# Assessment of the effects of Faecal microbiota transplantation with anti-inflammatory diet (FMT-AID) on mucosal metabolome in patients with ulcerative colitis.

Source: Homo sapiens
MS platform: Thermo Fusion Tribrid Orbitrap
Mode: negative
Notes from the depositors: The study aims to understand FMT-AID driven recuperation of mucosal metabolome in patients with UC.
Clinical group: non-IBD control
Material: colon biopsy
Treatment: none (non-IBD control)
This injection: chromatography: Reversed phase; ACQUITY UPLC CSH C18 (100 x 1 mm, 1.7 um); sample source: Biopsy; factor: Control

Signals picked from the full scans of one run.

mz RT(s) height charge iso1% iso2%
405.1044 141 8.6e3 - - -
88.9879 143 7.3e4 - - -
90.9937 143 3.2e4 - - -
324.9894 143 1.8e4 - - -
89.0147 143 1.8e4 - - -
264.0282 143 8.4e3 - - -
506.0632 143 7.3e3 - - -
300.0160 143 6.7e3 - - -
128.0379 143 5.7e3 - - -
383.1226 145 1.2e5 1 19 -
310.0247 145 5.3e4 1 17 -
316.0415 145 4.9e4 1 18 -
523.0533 145 2.5e4 - - -
300.0256 145 2.3e4 - - -
456.0839 145 1.8e4 - - -
196.0615 145 1.3e4 - - -
445.0934 145 1.2e4 - - -
451.1105 145 1.2e4 - - -
232.9982 145 1.1e4 - - -
404.1312 145 8.8e3 - - -
360.1528 145 8.6e3 - - -
182.0458 145 6.9e3 - - -
545.0352 145 5.5e3 - - -
424.1363 146 6.4e4 1 18 -
171.0274 146 1.7e4 - - -
446.1183 146 1.6e4 - - -
514.1059 146 1.3e4 - - -
343.0256 146 9.9e3 - - -
495.1177 146 9.3e3 - - -
399.0793 146 8.6e3 - - -
492.1235 146 7.9e3 - - -
270.0361 146 7.9e3 - - -
206.0493 146 6.4e3 - - -
309.0656 146 5.0e3 - - -
347.1098 148 2.7e4 - - -
594.1792 148 1.8e4 - - -
175.0611 148 1.6e4 - - -
306.0682 148 1.6e4 - - -
289.0829 148 1.3e4 - - -
175.0247 148 1.3e4 - - -
359.0039 148 1.1e4 - - -
317.0630 148 1.1e4 - - -
279.0481 148 9.2e3 - - -
384.0291 148 8.3e3 - - -
419.1309 148 6.8e3 - - -
375.0139 148 6.6e3 - - -
104.0432 148 6.4e3 - - -
361.0890 150 8.7e4 1 18 -
289.0580 150 6.4e4 - - -
289.1208 150 3.1e4 - - -
299.1348 150 2.3e4 - - -
333.0578 150 2.3e4 - - -
289.0524 150 1.4e4 - - -
289.0210 150 1.3e4 - - -
381.0553 150 1.1e4 - - -
377.9561 150 1.1e4 - - -
385.9895 150 8.7e3 - - -
289.0474 150 8.5e3 - - -
305.9981 150 8.5e3 - - -
243.0973 150 8.3e3 - - -
387.9849 152 1.1e5 - - -
110.0246 152 5.5e4 - - -
88.0402 152 5.4e4 - - -
200.0565 152 5.4e4 - - -
290.0655 152 5.2e4 - - -
198.0384 152 3.5e4 - - -
540.0436 152 3.4e4 - - -
269.0590 152 2.7e4 - - -
342.9875 152 2.7e4 - - -
152.0352 152 2.5e4 - - -
307.0553 152 2.1e4 - - -
304.1154 152 2.0e4 - - -
259.0573 152 1.7e4 - - -
72.2667 152 1.6e4 - - -
327.0239 152 1.6e4 - - -
361.9978 152 1.4e4 - - -
260.0089 152 1.4e4 - - -
275.0521 152 1.3e4 - - -
335.0734 152 1.3e4 - - -
409.0267 152 1.3e4 - - -
301.0209 152 1.2e4 - - -
280.0363 152 1.0e4 - - -
66.1430 152 8.2e3 - - -
72.2674 152 8.2e3 - - -
359.0314 152 8.1e3 - - -
458.1185 152 7.5e3 - - -
384.0815 152 6.2e3 - - -
244.0596 153 6.8e4 - - -
289.0584 153 6.3e4 - - -
243.0548 153 5.2e4 - - -
243.0698 153 4.8e4 1 15 -
289.1240 153 4.5e4 - - -
331.0785 153 4.4e4 1 16 -
243.0565 153 4.3e4 - - -
289.0603 153 4.0e4 - - -
243.1054 153 3.9e4 - - -
173.5379 153 3.0e4 - - -
289.0560 153 2.8e4 - - -
373.0203 153 2.5e4 - - -
140.0352 153 2.4e4 - - -
